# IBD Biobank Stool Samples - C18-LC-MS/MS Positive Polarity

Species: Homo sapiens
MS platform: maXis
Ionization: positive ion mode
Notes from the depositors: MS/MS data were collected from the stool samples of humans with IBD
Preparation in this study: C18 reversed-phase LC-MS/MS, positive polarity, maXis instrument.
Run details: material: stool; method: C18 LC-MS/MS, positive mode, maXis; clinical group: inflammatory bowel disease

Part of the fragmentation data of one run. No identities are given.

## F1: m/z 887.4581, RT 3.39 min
peaks = [(492.211, 27), (341.220, 40), (329.182, 32), (316.128, 44), (288.126, 36), (270.107, 37), (228.132, 48), (200.138, 49), (160.095, 39), (159.092, 100)]

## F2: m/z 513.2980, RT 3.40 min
peaks = [(513.297, 100), (333.205, 27), (274.122, 20), (261.109, 19), (209.128, 22), (203.183, 29), (165.091, 20), (162.111, 19), (144.103, 32), (130.085, 26)]

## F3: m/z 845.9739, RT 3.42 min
peaks = [(658.366, 8), (285.199, 8), (284.196, 28), (264.142, 20), (263.139, 100), (227.172, 7), (217.121, 7), (199.176, 8), (171.113, 14), (129.102, 7)]

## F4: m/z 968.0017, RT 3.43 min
peaks = [(597.291, 22), (513.273, 16), (512.271, 33), (344.180, 26), (300.148, 17), (299.139, 41), (284.122, 22), (263.139, 15), (230.157, 15), (229.153, 100)]

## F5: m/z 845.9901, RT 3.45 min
peaks = [(369.290, 8), (341.230, 8), (284.202, 43), (264.146, 14), (263.143, 100), (239.179, 7), (199.185, 6), (171.117, 14), (143.120, 6), (129.105, 8)]

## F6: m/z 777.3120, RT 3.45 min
peaks = [(476.185, 14), (475.178, 36), (472.231, 4), (457.175, 4), (303.138, 8), (301.158, 8), (300.147, 24), (299.144, 100), (286.135, 4), (285.130, 5)]

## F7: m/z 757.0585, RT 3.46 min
peaks = [(723.379, 44), (667.333, 32), (666.338, 33), (583.267, 55), (567.256, 34), (253.134, 100), (235.120, 36), (156.080, 54), (136.079, 43), (120.083, 64)]

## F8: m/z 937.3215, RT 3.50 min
peaks = [(759.278, 4), (584.254, 4), (583.243, 10), (477.169, 3), (476.167, 31), (475.165, 97), (301.141, 3), (300.137, 25), (299.135, 100), (297.120, 5)]

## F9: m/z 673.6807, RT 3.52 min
peaks = [(399.162, 19), (300.169, 16), (272.176, 33), (213.083, 20), (185.127, 30), (160.095, 20), (159.091, 100), (157.132, 16), (130.066, 23), (110.069, 23)]

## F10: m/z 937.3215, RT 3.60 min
peaks = [(761.289, 2), (586.263, 1), (585.262, 3), (477.167, 4), (476.167, 23), (475.165, 91), (301.140, 2), (300.137, 17), (299.135, 100), (287.133, 2)]

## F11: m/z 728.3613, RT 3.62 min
peaks = [(399.160, 25), (298.208, 15), (279.129, 31), (272.171, 15), (203.099, 13), (185.125, 19), (160.092, 14), (159.089, 100), (158.078, 14), (110.070, 12)]

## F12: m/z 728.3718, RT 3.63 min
peaks = [(399.165, 20), (298.213, 12), (279.133, 41), (272.174, 15), (203.102, 16), (187.085, 12), (185.128, 22), (159.091, 100), (140.070, 14), (110.071, 19)]

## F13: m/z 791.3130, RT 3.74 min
peaks = [(476.176, 19), (475.172, 48), (318.153, 5), (317.151, 18), (315.129, 5), (301.152, 10), (300.142, 14), (299.139, 100), (285.123, 10), (271.150, 5)]

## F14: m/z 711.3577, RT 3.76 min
peaks = [(666.319, 37), (567.251, 27), (473.220, 35), (253.129, 100), (235.119, 48), (215.140, 46), (187.143, 96), (156.076, 85), (120.081, 40), (110.070, 31)]

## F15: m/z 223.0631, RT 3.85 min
peaks = [(214.984, 12), (211.006, 11), (209.012, 61), (207.032, 43), (196.971, 10), (192.004, 18), (191.000, 100), (188.102, 13), (163.039, 11), (107.047, 14)]

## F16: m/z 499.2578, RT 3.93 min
peaks = [(499.258, 100), (377.070, 14), (374.989, 14), (331.217, 15), (306.883, 15), (239.092, 14), (238.083, 20), (218.117, 17), (191.124, 19), (182.990, 15)]

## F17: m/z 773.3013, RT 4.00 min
peaks = [(773.302, 16), (599.275, 9), (598.270, 51), (597.267, 100), (312.139, 6), (311.138, 27), (299.145, 3), (298.129, 5), (297.125, 19), (249.120, 5)]

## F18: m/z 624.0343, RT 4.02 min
peaks = [(624.032, 4), (622.029, 100), (558.017, 5), (541.009, 2), (540.007, 15), (477.990, 7), (475.990, 4), (455.987, 3), (415.971, 4), (393.971, 4)]

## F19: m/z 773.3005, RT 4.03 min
peaks = [(773.302, 13), (599.275, 6), (598.273, 35), (597.270, 100), (466.189, 4), (313.155, 6), (312.143, 6), (311.138, 24), (298.122, 6), (297.123, 17)]

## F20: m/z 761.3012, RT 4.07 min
peaks = [(477.167, 9), (476.180, 8), (475.169, 53), (300.141, 27), (299.138, 100), (297.126, 9), (263.102, 8), (254.139, 8), (229.154, 14), (183.157, 9)]

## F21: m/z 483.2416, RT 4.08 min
peaks = [(424.173, 20), (340.149, 9), (339.071, 9), (322.145, 16), (180.056, 10), (163.112, 15), (162.109, 100), (147.075, 11), (126.023, 8), (80.924, 9)]

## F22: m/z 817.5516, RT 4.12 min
peaks = [(391.269, 2), (375.265, 2), (374.263, 15), (373.261, 66), (357.256, 2), (356.253, 27), (355.251, 100), (337.240, 4), (319.230, 2), (245.144, 2)]

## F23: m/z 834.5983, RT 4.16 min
peaks = [(431.271, 18), (427.318, 9), (426.317, 24), (391.278, 11), (375.273, 4), (374.272, 20), (373.269, 94), (356.261, 26), (355.259, 100), (337.248, 4)]

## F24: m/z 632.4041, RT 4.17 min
peaks = [(483.256, 11), (466.248, 18), (465.245, 40), (448.240, 11), (447.237, 33), (431.271, 9), (373.269, 13), (356.262, 28), (355.258, 100), (245.150, 8)]

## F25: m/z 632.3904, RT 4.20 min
peaks = [(483.242, 15), (466.234, 11), (465.236, 49), (448.231, 16), (447.226, 44), (431.263, 16), (373.260, 16), (356.255, 29), (355.251, 100), (297.104, 12)]

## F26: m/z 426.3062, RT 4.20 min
peaks = [(411.205, 10), (356.255, 24), (355.250, 100), (254.196, 8), (247.159, 7), (241.185, 7), (215.168, 7), (213.156, 10), (159.108, 12), (145.097, 8)]

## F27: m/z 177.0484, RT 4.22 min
peaks = [(161.097, 3), (158.967, 3), (150.022, 13), (149.018, 100), (146.993, 3), (122.028, 5), (121.024, 36), (98.982, 3), (93.030, 7), (91.049, 4)]

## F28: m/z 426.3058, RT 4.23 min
peaks = [(373.264, 17), (357.260, 10), (356.254, 30), (355.251, 100), (337.240, 17), (273.172, 11), (261.177, 11), (254.196, 11), (245.070, 10), (213.154, 19)]

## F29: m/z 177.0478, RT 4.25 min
peaks = [(164.977, 2), (150.979, 3), (150.021, 10), (149.018, 100), (127.004, 2), (123.038, 3), (122.028, 3), (121.024, 39), (111.037, 2), (93.030, 9)]

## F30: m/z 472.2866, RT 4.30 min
peaks = [(472.286, 100), (455.285, 8), (447.213, 9), (432.261, 8), (431.262, 31), (356.249, 9), (355.252, 10), (246.069, 9), (245.070, 19), (199.139, 9)]

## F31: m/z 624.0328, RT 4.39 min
peaks = [(624.030, 3), (622.029, 100), (558.014, 4), (540.005, 14), (477.988, 8), (475.992, 4), (455.986, 3), (415.973, 3), (413.976, 3), (393.969, 4)]

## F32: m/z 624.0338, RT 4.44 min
peaks = [(624.033, 4), (622.030, 100), (558.016, 5), (540.006, 14), (477.988, 6), (455.988, 4), (415.972, 3), (413.973, 3), (393.968, 3), (331.955, 4)]

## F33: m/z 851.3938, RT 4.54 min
peaks = [(685.271, 4), (595.117, 4), (548.344, 3), (512.102, 4), (441.212, 4), (439.202, 11), (438.195, 19), (437.193, 100), (174.059, 4), (173.130, 3)]

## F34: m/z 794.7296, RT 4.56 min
peaks = [(640.368, 10), (357.175, 11), (290.135, 26), (270.176, 10), (204.106, 11), (203.103, 100), (185.168, 13), (185.093, 11), (136.075, 24), (120.081, 36)]

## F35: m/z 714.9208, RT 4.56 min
peaks = [(369.175, 7), (314.203, 7), (300.154, 7), (261.158, 7), (229.117, 9), (216.142, 14), (215.138, 100), (201.124, 9), (173.128, 12), (120.082, 8)]

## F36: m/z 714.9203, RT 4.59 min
peaks = [(641.346, 13), (528.261, 12), (411.230, 10), (300.152, 19), (229.118, 10), (216.140, 20), (215.140, 100), (201.122, 14), (185.128, 12), (173.129, 20)]

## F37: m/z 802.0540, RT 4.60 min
peaks = [(643.234, 30), (642.233, 63), (641.225, 100), (624.227, 35), (623.218, 62), (361.106, 23), (355.096, 66), (337.089, 34), (203.102, 55), (157.096, 31)]

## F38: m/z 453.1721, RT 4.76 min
peaks = [(429.247, 7), (414.279, 8), (413.264, 11), (371.192, 12), (337.257, 7), (313.220, 8), (273.143, 7), (240.167, 14), (239.164, 100), (185.133, 9)]

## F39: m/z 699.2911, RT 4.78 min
peaks = [(699.294, 100), (564.269, 16), (563.275, 41), (562.260, 39), (467.136, 13), (438.208, 18), (437.199, 44), (300.147, 18), (133.069, 12), (119.086, 18)]

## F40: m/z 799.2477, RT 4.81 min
peaks = [(642.226, 94), (641.227, 100), (624.219, 26), (623.215, 50), (437.186, 26), (355.097, 55), (337.249, 21), (337.080, 61), (300.135, 28), (299.135, 34)]

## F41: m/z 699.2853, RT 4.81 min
peaks = [(699.281, 100), (563.259, 41), (562.267, 11), (505.167, 11), (501.576, 11), (437.191, 19), (337.257, 14), (191.181, 13), (137.026, 13), (123.119, 11)]

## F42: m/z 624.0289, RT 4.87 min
peaks = [(624.026, 4), (622.023, 100), (558.007, 8), (540.000, 17), (477.985, 7), (475.989, 3), (455.982, 3), (413.970, 3), (409.173, 3), (393.966, 3)]

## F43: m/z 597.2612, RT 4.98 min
peaks = [(597.263, 100), (438.188, 12), (437.189, 12), (313.149, 9), (312.139, 11), (311.135, 48), (298.122, 8), (297.119, 64), (287.128, 12), (275.109, 8)]

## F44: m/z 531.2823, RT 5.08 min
peaks = [(264.135, 3), (263.131, 15), (135.082, 10), (133.067, 14), (129.057, 2), (120.090, 10), (119.087, 100), (118.088, 6), (111.045, 2), (107.087, 3)]

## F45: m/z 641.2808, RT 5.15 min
peaks = [(367.147, 23), (300.108, 95), (245.090, 14), (242.079, 21), (236.087, 16), (233.072, 100), (175.040, 23), (166.036, 66), (161.095, 20), (119.084, 54)]

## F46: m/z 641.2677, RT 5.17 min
peaks = [(437.181, 18), (367.138, 52), (300.102, 100), (245.090, 19), (236.080, 19), (233.067, 97), (175.040, 21), (166.034, 86), (135.075, 19), (119.081, 61)]

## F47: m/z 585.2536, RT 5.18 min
peaks = [(437.180, 9), (345.135, 62), (254.133, 34), (253.127, 100), (241.125, 9), (239.110, 10), (238.104, 16), (233.064, 9), (226.103, 8), (225.091, 9)]

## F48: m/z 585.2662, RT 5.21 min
peaks = [(585.266, 13), (437.189, 14), (367.147, 12), (346.143, 12), (345.142, 49), (327.128, 15), (254.134, 39), (253.130, 100), (239.112, 12), (238.107, 13)]

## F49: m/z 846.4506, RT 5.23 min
peaks = [(438.201, 4), (437.198, 100), (416.218, 16), (415.216, 54), (367.650, 4), (281.140, 20), (147.066, 6), (135.081, 42), (120.091, 7), (119.087, 63)]

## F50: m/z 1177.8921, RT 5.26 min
peaks = [(785.596, 2), (393.301, 2), (376.295, 3), (375.292, 12), (359.287, 3), (358.284, 27), (357.282, 100), (339.269, 3)]

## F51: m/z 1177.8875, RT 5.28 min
peaks = [(785.592, 2), (393.299, 2), (376.293, 3), (375.289, 10), (359.284, 4), (358.283, 28), (357.280, 100), (339.268, 4), (275.200, 1), (195.137, 1)]

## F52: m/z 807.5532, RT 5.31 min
peaks = [(449.245, 6), (437.180, 8), (434.281, 8), (433.282, 19), (431.238, 5), (416.272, 25), (415.271, 100), (358.271, 11), (357.270, 21), (339.253, 4)]

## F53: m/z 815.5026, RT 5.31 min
peaks = [(810.418, 11), (453.147, 10), (437.181, 16), (431.237, 15), (405.207, 14), (358.274, 37), (357.269, 100), (275.194, 16), (201.157, 12), (119.083, 12)]

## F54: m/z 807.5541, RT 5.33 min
peaks = [(450.250, 6), (449.245, 11), (437.185, 10), (433.282, 20), (431.233, 5), (416.274, 38), (415.271, 100), (358.272, 5), (357.272, 18), (195.136, 5)]

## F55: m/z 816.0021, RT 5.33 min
peaks = [(809.411, 14), (449.245, 15), (447.204, 12), (387.276, 15), (358.274, 51), (357.270, 100), (339.259, 15), (243.206, 11), (189.155, 11), (147.123, 12)]

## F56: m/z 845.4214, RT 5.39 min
peaks = [(845.422, 23), (437.176, 62), (416.199, 29), (415.197, 100), (367.134, 26), (282.128, 19), (281.127, 43), (135.075, 76), (120.084, 23), (119.081, 71)]

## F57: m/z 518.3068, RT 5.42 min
peaks = [(518.306, 21), (501.299, 10), (418.270, 7), (258.100, 12), (202.166, 8), (185.069, 14), (184.068, 100), (166.063, 12), (119.081, 8), (104.103, 39)]

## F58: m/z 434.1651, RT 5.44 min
peaks = [(303.107, 31), (233.062, 21), (203.014, 20), (175.036, 19), (166.031, 81), (153.021, 21), (144.018, 31), (135.074, 55), (119.080, 100), (107.080, 24)]

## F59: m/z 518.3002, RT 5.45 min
peaks = [(518.299, 23), (450.242, 16), (437.165, 17), (233.066, 17), (185.070, 18), (184.064, 100), (166.033, 17), (119.081, 16), (105.106, 17), (104.102, 37)]

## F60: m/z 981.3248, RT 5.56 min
peaks = [(585.139, 9), (568.136, 59), (567.131, 100), (491.156, 10), (489.169, 8), (471.153, 16), (454.144, 9), (453.142, 17), (433.063, 17), (339.099, 9)]

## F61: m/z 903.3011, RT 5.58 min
peaks = [(867.335, 21), (491.113, 53), (490.128, 32), (489.268, 17), (489.118, 70), (471.150, 33), (454.142, 21), (453.139, 100), (355.105, 17), (119.082, 17)]

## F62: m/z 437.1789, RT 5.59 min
peaks = [(437.177, 100), (304.112, 3), (303.110, 14), (259.083, 2), (185.005, 3), (175.112, 4), (175.036, 6), (166.033, 5), (144.019, 2), (138.023, 2)]

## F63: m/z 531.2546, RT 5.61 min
peaks = [(263.119, 14), (235.138, 6), (199.103, 10), (166.033, 5), (135.075, 10), (133.060, 18), (120.084, 15), (119.082, 100), (107.079, 11), (105.066, 7)]

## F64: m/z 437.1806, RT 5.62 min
peaks = [(437.181, 100), (304.114, 4), (303.110, 19), (233.064, 3), (175.037, 3), (166.032, 9), (158.088, 4), (144.018, 3), (140.983, 3), (119.080, 5)]

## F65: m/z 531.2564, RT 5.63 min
peaks = [(355.113, 7), (265.985, 6), (263.117, 19), (135.075, 7), (133.059, 26), (120.085, 14), (119.081, 100), (117.067, 9), (107.085, 8), (105.066, 6)]

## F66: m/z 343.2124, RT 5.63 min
peaks = [(343.215, 100), (271.196, 21), (250.010, 11), (200.086, 12), (184.064, 13), (123.122, 13), (112.992, 16), (112.069, 12), (105.022, 14), (95.003, 11)]

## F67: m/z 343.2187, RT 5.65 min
peaks = [(343.220, 100), (213.994, 13), (210.908, 14), (191.012, 12), (185.015, 12), (162.063, 12), (145.018, 12), (138.138, 14), (105.071, 12), (69.100, 12)]

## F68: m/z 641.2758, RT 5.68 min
peaks = [(469.142, 20), (438.185, 19), (437.186, 25), (337.085, 17), (300.107, 52), (242.072, 32), (233.072, 76), (166.034, 100), (153.027, 21), (133.082, 14)]

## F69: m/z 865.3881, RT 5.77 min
peaks = [(567.147, 5), (512.604, 5), (454.159, 6), (453.201, 4), (453.149, 28), (452.199, 28), (452.136, 6), (451.195, 100), (450.188, 5), (437.173, 8)]

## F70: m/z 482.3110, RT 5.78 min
peaks = [(482.306, 12), (480.324, 10), (311.254, 13), (307.271, 14), (271.085, 10), (184.067, 100), (175.039, 17), (166.035, 16), (124.995, 19), (104.105, 21)]

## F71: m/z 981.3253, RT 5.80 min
peaks = [(568.135, 28), (567.133, 100), (473.155, 13), (453.150, 17), (451.058, 13), (437.178, 23), (433.060, 53), (298.998, 18), (146.090, 21), (119.081, 13)]

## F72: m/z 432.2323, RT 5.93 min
peaks = [(391.159, 42), (233.070, 22), (175.041, 23), (166.036, 42), (153.027, 26), (136.083, 21), (135.077, 100), (119.083, 94), (111.043, 25), (107.082, 37)]

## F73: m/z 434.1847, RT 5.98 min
peaks = [(391.161, 37), (335.162, 23), (303.122, 87), (166.041, 23), (153.029, 26), (136.085, 26), (135.079, 73), (133.063, 47), (119.085, 100), (107.084, 29)]

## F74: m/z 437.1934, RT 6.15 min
peaks = [(437.193, 100), (433.021, 7), (379.169, 6), (303.121, 15), (303.091, 6), (266.110, 7), (259.089, 8), (173.080, 6), (170.113, 8), (120.081, 6)]

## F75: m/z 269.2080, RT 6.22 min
peaks = [(214.998, 13), (205.080, 13), (167.979, 14), (155.093, 14), (150.985, 15), (135.078, 19), (121.101, 14), (115.055, 12), (98.984, 100), (92.001, 15)]

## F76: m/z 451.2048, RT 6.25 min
peaks = [(451.206, 15), (358.989, 7), (341.237, 8), (314.274, 11), (313.273, 100), (313.203, 9), (282.277, 24), (239.234, 8), (155.007, 11), (124.012, 10)]

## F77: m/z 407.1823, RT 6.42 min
peaks = [(407.180, 100), (321.202, 27), (295.189, 19), (293.115, 15), (285.072, 13), (273.016, 13), (269.145, 13), (259.161, 13), (184.071, 13), (114.093, 13)]

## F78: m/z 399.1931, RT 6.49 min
peaks = [(344.137, 19), (343.130, 100), (287.069, 39), (283.106, 21), (228.049, 13), (227.047, 25), (199.912, 16), (175.016, 29), (133.064, 37), (105.068, 15)]

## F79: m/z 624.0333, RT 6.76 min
peaks = [(624.033, 4), (622.029, 100), (558.015, 5), (540.006, 19), (477.989, 7), (475.992, 3), (415.971, 3), (413.977, 3), (393.969, 6), (331.953, 3)]

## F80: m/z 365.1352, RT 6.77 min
peaks = [(365.135, 100), (359.256, 16), (341.239, 22), (340.227, 22), (274.068, 24), (265.183, 19), (202.079, 19), (169.984, 19), (151.878, 16), (133.068, 18)]

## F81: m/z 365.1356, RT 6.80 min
peaks = [(365.137, 100), (341.247, 14), (340.104, 12), (292.177, 13), (213.038, 18), (210.859, 12), (184.024, 15), (177.072, 12), (124.994, 13), (105.032, 13)]

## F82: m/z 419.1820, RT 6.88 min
peaks = [(419.181, 100), (361.203, 13), (324.104, 14), (313.204, 19), (304.124, 18), (258.046, 13), (224.048, 14), (221.052, 17), (197.930, 13), (196.933, 13)]

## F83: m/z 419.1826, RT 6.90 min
peaks = [(419.182, 100), (354.237, 9), (324.090, 10), (247.979, 9), (228.191, 9), (205.069, 8), (179.000, 10), (144.083, 9), (129.070, 9), (123.082, 9)]

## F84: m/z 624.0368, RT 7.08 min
peaks = [(624.039, 2), (622.030, 100), (558.016, 5), (540.006, 12), (477.988, 6), (475.991, 3), (455.989, 3), (413.977, 3), (393.967, 5), (331.952, 4)]

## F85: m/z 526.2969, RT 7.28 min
peaks = [(354.288, 16), (343.298, 15), (342.299, 31), (341.292, 100), (301.131, 17), (267.262, 12), (184.067, 16), (173.014, 10), (155.006, 24), (98.980, 17)]

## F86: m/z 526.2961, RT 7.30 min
peaks = [(421.252, 12), (354.286, 23), (342.295, 34), (341.293, 100), (301.129, 25), (285.272, 8), (184.067, 22), (173.016, 12), (155.005, 18), (98.979, 10)]

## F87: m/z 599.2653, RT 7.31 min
peaks = [(596.353, 3), (341.291, 12), (319.211, 6), (315.152, 4), (314.147, 16), (313.143, 100), (302.139, 3), (301.131, 6), (299.132, 8), (285.150, 4)]

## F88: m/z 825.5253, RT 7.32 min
peaks = [(825.522, 100), (737.529, 10), (571.237, 11), (388.138, 11), (377.038, 9), (342.299, 16), (302.133, 10), (301.125, 12), (271.069, 9), (187.107, 9)]

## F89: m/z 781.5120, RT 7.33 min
peaks = [(781.514, 100), (503.314, 4), (368.150, 4), (348.218, 4), (345.123, 4), (301.134, 11), (235.142, 4), (177.106, 9), (176.068, 4), (135.082, 6)]

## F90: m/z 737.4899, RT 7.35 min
peaks = [(737.488, 100), (735.486, 3), (593.532, 3), (474.528, 3), (397.200, 3), (301.135, 5), (297.068, 4), (263.037, 4), (222.105, 3), (183.145, 3)]

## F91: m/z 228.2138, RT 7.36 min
peaks = [(228.214, 100), (211.129, 11), (195.105, 12), (172.078, 14), (163.139, 12), (159.103, 12), (149.098, 12), (146.096, 12), (145.092, 29), (116.992, 12)]

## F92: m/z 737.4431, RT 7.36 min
peaks = [(737.441, 100), (544.021, 2), (487.116, 2), (456.653, 2), (409.735, 2), (302.133, 3), (295.971, 2), (271.151, 2), (257.145, 3), (122.156, 2)]

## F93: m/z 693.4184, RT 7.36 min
peaks = [(693.419, 100), (638.152, 2), (622.612, 2), (483.910, 2), (419.149, 8), (417.229, 2), (413.159, 2), (301.119, 8), (297.039, 4), (177.094, 3)]

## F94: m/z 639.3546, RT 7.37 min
peaks = [(639.356, 100), (602.194, 8), (437.174, 7), (359.193, 7), (335.104, 9), (301.124, 12), (298.957, 7), (297.039, 11), (278.101, 7), (177.987, 7)]

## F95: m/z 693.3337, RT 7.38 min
peaks = [(693.333, 100), (677.939, 2), (419.094, 3), (413.170, 2), (347.019, 2), (301.078, 10), (297.008, 1), (285.047, 2), (177.077, 2), (133.058, 3)]

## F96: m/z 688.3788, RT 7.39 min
peaks = [(688.379, 12), (504.208, 18), (503.203, 56), (371.156, 13), (301.079, 12), (221.096, 39), (178.077, 12), (177.074, 79), (134.063, 15), (133.058, 100)]

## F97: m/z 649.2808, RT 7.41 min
peaks = [(649.281, 100), (449.001, 1), (419.081, 2), (373.039, 1), (327.101, 1), (310.869, 1), (260.985, 1), (256.860, 1), (254.920, 1), (234.927, 1)]

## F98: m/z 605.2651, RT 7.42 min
peaks = [(605.265, 100), (602.755, 2), (437.125, 3), (328.148, 3), (327.144, 12), (326.314, 2), (325.124, 3), (315.953, 2), (301.060, 5), (260.972, 2)]

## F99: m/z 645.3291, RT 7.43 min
peaks = [(461.160, 15), (460.164, 15), (459.163, 49), (415.142, 14), (367.101, 10), (365.041, 20), (221.081, 21), (177.065, 74), (133.051, 100), (131.033, 10)]

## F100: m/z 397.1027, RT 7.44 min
peaks = [(207.051, 28), (145.063, 9), (136.050, 13), (135.047, 100), (133.067, 10), (133.031, 63), (119.056, 25), (108.063, 13), (107.059, 80), (105.045, 17)]

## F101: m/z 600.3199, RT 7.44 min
peaks = [(415.152, 71), (341.222, 26), (319.090, 16), (314.080, 41), (313.079, 94), (301.066, 43), (285.090, 15), (221.081, 20), (177.069, 73), (133.052, 100)]

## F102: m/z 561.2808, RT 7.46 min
peaks = [(561.281, 100), (552.941, 1), (499.579, 1), (479.980, 1), (423.096, 1), (413.082, 1), (360.121, 1), (337.135, 1), (301.077, 1), (247.152, 1)]

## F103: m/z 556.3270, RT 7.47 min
peaks = [(372.153, 18), (371.151, 53), (327.134, 12), (302.088, 10), (301.076, 32), (239.095, 11), (177.075, 64), (134.060, 17), (133.058, 100), (107.065, 10)]

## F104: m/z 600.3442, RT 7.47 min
peaks = [(415.165, 14), (341.233, 11), (314.093, 23), (313.090, 100), (301.078, 9), (299.076, 10), (285.098, 7), (239.065, 6), (177.076, 13), (133.057, 20)]

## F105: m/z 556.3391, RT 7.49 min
peaks = [(372.159, 30), (371.158, 55), (327.140, 12), (301.083, 26), (279.177, 11), (221.096, 17), (177.079, 55), (134.063, 18), (133.061, 100), (131.045, 11)]

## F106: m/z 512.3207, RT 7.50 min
peaks = [(509.242, 14), (328.142, 26), (327.140, 81), (241.105, 13), (239.104, 22), (221.101, 16), (208.064, 12), (177.079, 100), (134.066, 15), (133.062, 100)]

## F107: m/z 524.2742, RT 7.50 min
peaks = [(524.273, 30), (506.265, 5), (341.240, 25), (301.086, 12), (258.064, 6), (185.042, 9), (184.039, 100), (154.982, 8), (124.975, 9), (104.087, 27)]

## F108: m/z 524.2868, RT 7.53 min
peaks = [(524.284, 13), (506.278, 10), (342.256, 5), (341.251, 26), (258.066, 5), (185.048, 9), (184.043, 100), (154.985, 5), (124.979, 7), (104.090, 16)]

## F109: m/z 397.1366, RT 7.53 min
peaks = [(208.073, 16), (207.068, 24), (171.085, 23), (145.080, 22), (142.057, 26), (135.059, 100), (133.043, 41), (119.066, 81), (107.067, 76), (105.054, 16)]

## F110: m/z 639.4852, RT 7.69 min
peaks = [(639.487, 39), (375.240, 55), (359.228, 18), (358.236, 30), (357.227, 100), (340.223, 48), (339.218, 86), (337.151, 18), (322.215, 21), (321.203, 21)]

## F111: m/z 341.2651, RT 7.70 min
peaks = [(341.266, 100), (339.283, 9), (339.223, 20), (321.207, 21), (301.139, 18), (283.163, 10), (256.932, 9), (237.120, 10), (231.089, 9), (107.088, 11)]

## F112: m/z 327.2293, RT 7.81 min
peaks = [(327.229, 100), (229.108, 17), (211.067, 17), (186.222, 30), (184.204, 19), (171.035, 18), (157.043, 20), (152.945, 20), (109.100, 19), (107.087, 17)]

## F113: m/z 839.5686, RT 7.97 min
peaks = [(839.570, 100), (742.903, 6), (672.106, 6), (630.089, 7), (609.444, 6), (463.315, 8), (323.249, 7), (300.202, 6), (177.114, 7), (133.087, 6)]

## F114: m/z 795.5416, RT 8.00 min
peaks = [(795.542, 100), (506.320, 4), (504.532, 3), (488.081, 4), (485.550, 3), (377.159, 4), (343.219, 3), (319.227, 3), (265.115, 4), (133.086, 6)]

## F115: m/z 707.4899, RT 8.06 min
peaks = [(707.491, 100), (698.773, 2), (540.598, 2), (496.019, 2), (465.136, 2), (339.222, 2), (337.269, 2), (325.279, 2), (301.140, 2), (228.909, 2)]

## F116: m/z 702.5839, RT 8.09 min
peaks = [(702.581, 25), (504.341, 18), (503.341, 67), (459.321, 13), (337.228, 14), (270.175, 10), (221.150, 51), (178.128, 16), (177.124, 76), (133.095, 100)]

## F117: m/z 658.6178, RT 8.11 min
peaks = [(460.365, 13), (459.356, 44), (415.319, 11), (265.207, 8), (221.175, 6), (178.145, 8), (177.140, 47), (134.112, 8), (133.107, 100), (131.116, 6)]

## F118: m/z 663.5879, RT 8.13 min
peaks = [(663.589, 100), (611.827, 1), (491.816, 1), (481.347, 1), (461.366, 1), (355.281, 1), (345.301, 1), (337.330, 1), (222.927, 1), (135.117, 1)]
